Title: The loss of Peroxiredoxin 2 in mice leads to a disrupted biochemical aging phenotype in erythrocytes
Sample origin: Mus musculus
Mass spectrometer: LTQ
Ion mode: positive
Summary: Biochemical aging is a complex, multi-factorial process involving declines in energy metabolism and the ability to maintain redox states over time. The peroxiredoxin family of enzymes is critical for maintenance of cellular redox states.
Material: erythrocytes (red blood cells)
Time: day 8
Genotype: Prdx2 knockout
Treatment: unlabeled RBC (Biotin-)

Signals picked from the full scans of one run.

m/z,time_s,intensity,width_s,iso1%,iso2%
458.2,367,1.8e4,5,-,-
923.8,367,1.6e4,3,-,-
471.1,367,1.3e4,5,-,-
539.3,367,1.2e4,6,-,-
801.6,368,7.1e4,5,-,-
681.3,368,5.0e4,4,46,-
703.7,368,3.5e4,2,-,-
255.1,368,3.3e4,14,-,-
251.1,368,3.1e4,3,-,-
311.0,368,2.5e4,4,-,-
507.2,368,2.4e4,7,-,-
316.3,368,1.7e4,8,-,-
275.9,368,1.6e4,3,-,-
556.2,368,1.3e4,4,-,-
218.9,368,5.0e4,7,-,-
630.1,368,2.1e4,7,-,-
286.2,368,1.9e4,4,-,-
333.7,368,1.6e4,3,-,-
123.2,368,1.5e4,7,-,-
526.2,369,6.7e4,5,-,-
659.6,369,4.8e4,2,-,-
898.5,369,3.8e4,6,-,-
895.3,369,3.8e4,3,-,-
220.8,369,3.1e4,5,-,-
875.5,369,2.2e4,4,-,-
680.2,369,2.1e4,5,-,-
300.1,369,2.1e4,4,-,-
241.1,369,1.8e4,7,-,-
876.5,369,6.4e4,9,57,-
328.1,369,4.4e4,2,-,-
637.6,369,4.3e4,2,57,-
332.2,369,3.2e4,4,-,-
894.5,369,2.5e4,12,-,-
836.4,369,2.1e4,2,-,-
925.5,369,1.5e4,4,-,-
362.2,369,3.9e4,9,-,-
282.3,369,3.8e4,8,-,-
423.4,369,3.4e4,2,-,-
886.3,369,2.7e4,8,-,-
882.0,369,2.1e4,4,86,-
542.2,369,1.9e4,2,-,-
363.1,369,1.7e4,8,-,-
694.9,369,1.2e4,5,-,-
137.3,369,1.1e4,3,-,-
841.5,370,7.4e4,4,-,-
593.6,370,6.4e4,3,-,-
821.4,370,5.7e4,2,-,-
838.3,370,5.6e4,3,-,-
312.3,370,5.6e4,2,-,-
809.5,370,5.1e4,4,-,-
466.9,370,4.7e4,3,-,-
489.3,370,4.6e4,5,-,-
849.6,370,4.2e4,8,-,-
213.0,370,3.6e4,30,-,-
428.1,370,3.2e4,8,-,-
498.2,370,3.2e4,8,-,-
555.7,370,3.2e4,2,-,-
749.7,370,3.0e4,3,-,-
774.6,370,2.5e4,4,-,-
262.1,370,2.5e4,8,-,-
634.1,370,2.4e4,3,-,-
463.1,370,2.4e4,4,-,-
884.1,370,2.2e4,2,-,-
699.2,370,2.1e4,3,-,-
705.7,370,2.1e4,5,-,-
798.2,370,1.8e4,3,-,-
718.3,370,1.8e4,2,-,-
845.3,370,1.7e4,6,-,-
565.4,370,1.6e4,5,-,-
751.3,370,1.6e4,2,-,-
600.2,370,1.4e4,2,-,-
510.4,370,6.1e4,6,-,-
571.5,370,5.1e4,2,60,-
192.0,370,4.7e4,8,-,-
405.1,370,4.4e4,2,-,-
800.4,370,4.2e4,5,-,-
528.3,370,4.0e4,5,51,-
746.5,370,3.9e4,8,63,-
468.0,370,3.8e4,3,-,-
384.3,370,3.5e4,8,-,-
402.3,370,3.1e4,4,-,-
554.1,370,2.8e4,5,-,-
706.5,370,2.6e4,3,-,-
856.1,370,2.6e4,3,-,-
239.1,370,2.6e4,25,-,-
378.3,370,2.5e4,5,-,-
293.4,370,2.4e4,5,-,-
289.1,370,2.3e4,9,-,-
644.3,370,2.1e4,4,-,-
274.2,370,1.9e4,17,-,-
567.6,370,1.9e4,2,-,-
540.5,370,1.8e4,6,-,-
643.1,370,1.4e4,4,-,-
577.5,370,1.3e4,5,-,-
708.5,370,1.2e4,3,-,-
302.7,371,8.6e4,7,-,-
278.3,371,5.9e4,10,-,-
495.6,371,5.6e4,2,-,-
876.0,371,5.4e4,2,-,-
305.9,371,5.2e4,2,-,-
840.3,371,4.4e4,4,-,-
313.3,371,4.0e4,5,-,-
429.3,371,3.3e4,5,-,-
748.8,371,3.2e4,3,-,-
271.1,371,3.1e4,7,-,-
377.3,371,2.9e4,7,-,-
517.6,371,2.1e4,7,-,-
794.6,371,1.7e4,3,-,-
158.2,371,1.6e4,12,-,-
433.3,371,9.0e4,8,-,-
427.3,371,8.9e4,2,39,-
413.5,371,7.3e4,4,44,-
360.3,371,6.8e4,7,-,-
445.3,371,6.3e4,7,37,-
842.6,371,6.2e4,3,-,-
784.5,371,6.1e4,5,-,-
841.2,371,5.2e4,3,-,-
822.5,371,4.9e4,4,-,-
212.1,371,4.8e4,11,-,-
375.3,371,4.5e4,4,-,-
509.5,371,4.4e4,3,-,-
854.3,371,4.1e4,2,-,-
383.4,371,3.8e4,9,-,-
479.5,371,3.4e4,3,-,-
523.9,371,3.3e4,1,-,-
547.4,371,3.2e4,15,-,-
799.3,371,3.1e4,2,-,-
294.1,371,3.1e4,16,-,-
315.2,371,3.1e4,3,-,-
236.1,371,3.0e4,6,-,-
508.5,371,2.9e4,4,-,-
551.6,371,2.8e4,2,-,-
574.0,371,2.8e4,4,-,-
493.3,371,2.7e4,8,-,-
701.4,371,2.5e4,6,-,-
301.0,371,2.5e4,2,-,-
475.3,371,2.5e4,6,-,-
694.5,371,2.4e4,4,-,-
448.2,371,2.4e4,4,-,-
606.6,371,2.4e4,4,-,-
622.6,371,2.3e4,2,-,-
476.4,371,2.2e4,4,-,-
869.7,371,2.1e4,4,-,-
623.4,371,2.1e4,6,-,-
921.8,371,1.9e4,9,-,-
609.3,371,1.8e4,6,-,-
347.2,371,1.3e4,4,-,-
549.4,371,5.4e4,3,-,-
853.2,371,4.7e4,4,-,-
303.8,371,4.7e4,4,-,-
297.1,371,3.9e4,15,-,-
723.0,371,3.7e4,6,-,-
191.0,371,3.4e4,6,-,-
457.3,371,3.0e4,2,-,-
533.3,371,2.6e4,8,-,-
584.4,371,2.4e4,5,-,-
538.7,371,2.3e4,5,-,-
710.5,371,2.0e4,6,-,-
258.1,371,1.9e4,8,-,-
711.8,371,1.7e4,3,-,-
344.7,371,1.7e4,4,-,-
460.2,371,1.6e4,4,-,-
132.2,371,1.6e4,3,-,-
349.3,371,1.6e4,10,-,-
275.1,371,1.5e4,8,-,-
775.9,371,1.4e4,3,-,-
116.2,371,1.2e4,6,-,-
527.3,372,5.8e4,4,-,-
479.1,372,4.8e4,5,-,-
531.1,372,4.7e4,4,-,-
218.2,372,4.0e4,9,-,-
226.3,372,3.9e4,4,-,-
305.0,372,3.4e4,3,-,-
214.2,372,2.8e4,3,-,-
756.4,372,2.6e4,8,-,-
221.0,372,2.5e4,11,-,-
284.4,372,2.5e4,5,-,-
740.0,372,2.5e4,6,-,-
723.3,372,2.5e4,9,-,-
220.1,372,2.5e4,12,-,-
700.4,372,2.2e4,8,-,-
767.5,372,2.1e4,3,-,-
366.2,372,1.5e4,8,-,-
304.6,372,5.5e4,8,-,-
453.4,372,5.1e4,4,-,-
364.3,372,4.1e4,5,-,-
724.3,372,3.3e4,4,-,-
750.4,372,3.2e4,2,-,-
561.4,372,3.1e4,3,-,-
529.7,372,2.6e4,2,-,-
502.0,372,2.6e4,3,-,-
270.1,372,2.6e4,8,-,-
301.2,372,2.6e4,6,-,-
340.7,372,2.6e4,5,-,-
685.4,372,2.3e4,6,-,-
333.1,372,2.2e4,4,-,-
883.4,372,1.9e4,3,-,-
661.1,372,1.3e4,3,-,-
955.1,372,1.2e4,3,-,-
156.2,372,1.2e4,3,-,-
338.3,373,8.3e4,4,35,-
689.4,373,6.2e4,4,52,-
279.1,373,6.0e4,16,-,-
507.3,373,5.7e4,4,-,-
223.0,373,5.4e4,27,-,-
408.6,373,4.8e4,3,-,-
336.2,373,3.9e4,7,-,-
449.5,373,3.8e4,9,-,-
878.4,373,3.6e4,5,-,-
848.0,373,3.4e4,5,-,-
872.8,373,3.0e4,3,-,-
331.8,373,2.9e4,5,-,-
309.5,373,2.7e4,3,-,-
290.2,373,2.7e4,5,-,-
322.3,373,2.4e4,11,-,-
342.3,373,2.4e4,5,-,-
376.2,373,2.3e4,6,-,-
250.2,373,2.3e4,8,-,-
321.3,373,2.1e4,6,-,-
462.1,373,2.0e4,5,-,-
346.3,373,1.8e4,6,-,-
698.0,373,1.8e4,2,-,-
501.5,373,1.7e4,6,-,-
327.6,373,1.6e4,6,-,-
179.1,373,8.1e4,11,-,-
401.4,373,8.1e4,7,-,-
392.1,373,6.5e4,15,-,-
831.4,373,6.0e4,4,-,-
304.1,373,5.9e4,7,-,-
439.6,373,5.7e4,3,-,-
838.7,373,4.6e4,6,57,-
505.3,373,4.1e4,7,-,-
319.0,373,3.6e4,2,-,-
361.4,373,3.5e4,12,-,-
237.1,373,3.5e4,7,-,-
268.1,373,3.4e4,14,-,-
235.0,373,3.1e4,5,-,-
548.3,373,2.6e4,7,-,-
720.9,373,2.5e4,6,-,-
569.1,373,2.4e4,2,-,-
281.2,373,2.3e4,5,-,-
633.2,373,2.3e4,4,-,-
252.1,373,2.1e4,5,-,-
404.5,373,2.0e4,7,-,-
707.6,373,1.9e4,4,-,-
564.5,373,1.7e4,3,-,-
760.6,373,1.6e4,6,-,-
560.7,373,1.6e4,3,-,-
900.5,373,1.4e4,2,-,-
711.3,373,1.4e4,3,-,-
144.2,373,1.2e4,3,-,-
833.8,373,8.9e4,5,-,-
438.4,373,3.9e4,6,-,-
387.2,373,3.8e4,5,-,-
282.7,373,3.7e4,3,-,-
895.7,373,3.6e4,4,-,-
877.5,373,3.4e4,4,-,-
496.5,373,3.4e4,4,-,-
283.8,373,2.8e4,5,-,-
636.5,373,2.7e4,6,-,-
497.4,373,2.6e4,3,-,-
490.2,373,2.4e4,6,-,-
705.4,373,2.2e4,3,-,-
523.4,373,1.9e4,4,-,-
238.1,373,1.6e4,11,-,-
695.6,373,1.4e4,2,-,-
637.9,373,1.4e4,3,-,-
884.4,373,1.3e4,5,-,-
224.0,374,5.9e4,27,-,-
831.8,374,5.3e4,4,-,-
356.3,374,5.1e4,14,-,-
212.5,374,4.8e4,4,-,-
886.8,374,4.4e4,5,-,-
890.7,374,3.9e4,5,61,-
534.1,374,3.8e4,3,-,-
864.3,374,3.4e4,8,-,-
300.1,374,3.3e4,6,-,-
499.2,374,3.2e4,4,-,-
714.2,374,3.1e4,3,-,-
889.5,374,3.0e4,6,-,-
800.7,374,2.7e4,2,-,-
875.2,374,2.6e4,6,-,-
517.1,374,2.6e4,5,-,-
456.1,374,2.3e4,4,-,-
249.1,374,2.0e4,8,-,-
888.3,374,1.9e4,6,-,-
400.3,374,1.8e4,4,-,-
663.2,374,1.5e4,2,-,-
686.1,374,1.2e4,4,-,-
390.4,374,5.2e4,5,-,-
827.2,374,5.2e4,3,-,-
280.2,374,4.3e4,3,-,-
240.1,374,4.0e4,5,-,-
283.1,374,4.0e4,7,-,-
481.8,374,3.0e4,3,-,-
730.0,374,2.9e4,5,-,-
307.9,374,2.6e4,10,-,-
319.9,374,2.6e4,3,-,-
658.4,374,1.9e4,5,-,-
754.4,374,1.6e4,2,-,-
748.5,374,1.6e4,7,-,-
654.4,374,1.1e4,4,-,-
307.0,375,8.0e4,11,28,-
439.2,375,7.4e4,3,-,-
862.8,375,6.4e4,3,-,-
330.0,375,6.2e4,12,-,-
861.4,375,5.6e4,3,-,-
850.3,375,5.1e4,9,-,-
506.3,375,3.3e4,9,-,-
787.5,375,3.0e4,6,-,-
700.2,375,2.7e4,2,-,-
919.4,375,2.6e4,4,69,-
452.1,375,2.3e4,6,-,-
904.5,375,2.2e4,3,-,-
510.9,375,2.2e4,4,-,-
542.2,375,2.1e4,4,-,-
720.0,375,2.0e4,4,-,-
454.9,375,2.0e4,5,-,-
556.1,375,1.9e4,4,-,-
778.6,375,1.7e4,4,-,-
458.2,375,1.4e4,3,-,-
437.0,375,7.9e4,4,-,-
210.9,375,5.4e4,28,-,-
317.9,375,3.7e4,4,-,-
874.4,375,3.5e4,7,-,-
296.1,375,3.5e4,18,-,-
519.9,375,3.1e4,6,-,-
384.2,375,2.7e4,4,-,-
520.8,375,2.4e4,2,-,-
621.9,375,2.4e4,5,-,-
340.2,375,1.9e4,10,-,-
548.9,375,1.9e4,5,-,-
248.1,375,1.9e4,14,-,-
702.9,375,1.5e4,3,-,-
635.5,375,1.5e4,4,-,-
851.6,376,9.2e4,4,-,-
431.3,376,9.2e4,2,-,-
611.5,376,9.1e4,3,-,-
163.0,376,8.8e4,10,-,-
410.1,376,8.1e4,2,-,-
503.3,376,7.5e4,4,-,-
432.5,376,6.6e4,2,-,-
408.9,376,6.1e4,7,-,-
427.2,376,6.0e4,3,-,-
822.4,376,5.7e4,2,-,-
407.2,376,5.6e4,5,-,-
840.1,376,5.5e4,4,62,-
495.3,376,5.3e4,6,-,-
722.0,376,4.9e4,3,-,-
323.3,376,4.5e4,6,-,-
524.0,376,4.4e4,4,-,-
836.9,376,4.3e4,2,-,-
784.2,376,4.1e4,2,-,-
798.1,376,3.6e4,2,-,-
819.4,376,3.6e4,4,-,-
712.3,376,3.4e4,2,-,-
464.2,376,3.3e4,5,-,-
269.2,376,3.3e4,10,-,-
780.6,376,3.3e4,2,-,-
357.3,376,3.0e4,7,-,-
317.1,376,2.9e4,7,-,-
843.7,376,2.8e4,4,71,-
890.2,376,2.7e4,2,-,-
630.1,376,2.6e4,2,-,-
310.2,376,2.6e4,6,-,-
286.2,376,2.6e4,11,-,-
567.5,376,2.6e4,2,-,-
818.6,376,2.6e4,2,-,-
388.2,376,2.5e4,9,-,-
607.3,376,2.2e4,4,-,-
535.1,376,2.2e4,3,-,-
343.1,376,2.2e4,11,-,-
345.2,376,2.1e4,15,-,-
793.5,376,2.1e4,7,61,-
536.2,376,2.1e4,7,-,-
451.1,376,2.0e4,5,-,-
514.0,376,2.0e4,2,-,-
918.0,376,1.8e4,3,-,-
647.1,376,1.8e4,4,-,-
386.4,376,1.7e4,2,-,-
909.3,376,1.7e4,4,-,-
734.7,376,1.6e4,2,-,-
530.0,376,1.6e4,2,-,-
782.7,376,1.6e4,3,-,-
657.1,376,1.5e4,3,-,-
477.9,376,8.7e4,3,-,-
437.4,376,8.3e4,4,-,-
586.1,376,7.0e4,4,-,-
650.3,376,5.9e4,4,40,-
479.0,376,4.6e4,3,-,-
504.3,376,4.3e4,6,-,-
232.1,376,3.5e4,3,-,-
480.1,376,3.1e4,5,-,-
532.2,376,2.8e4,6,-,-
228.1,376,2.4e4,23,-,-
680.3,376,2.4e4,4,-,-
865.1,376,2.4e4,2,-,-
688.4,376,2.0e4,5,-,-
291.2,376,2.0e4,6,-,-
572.3,376,1.9e4,3,-,-
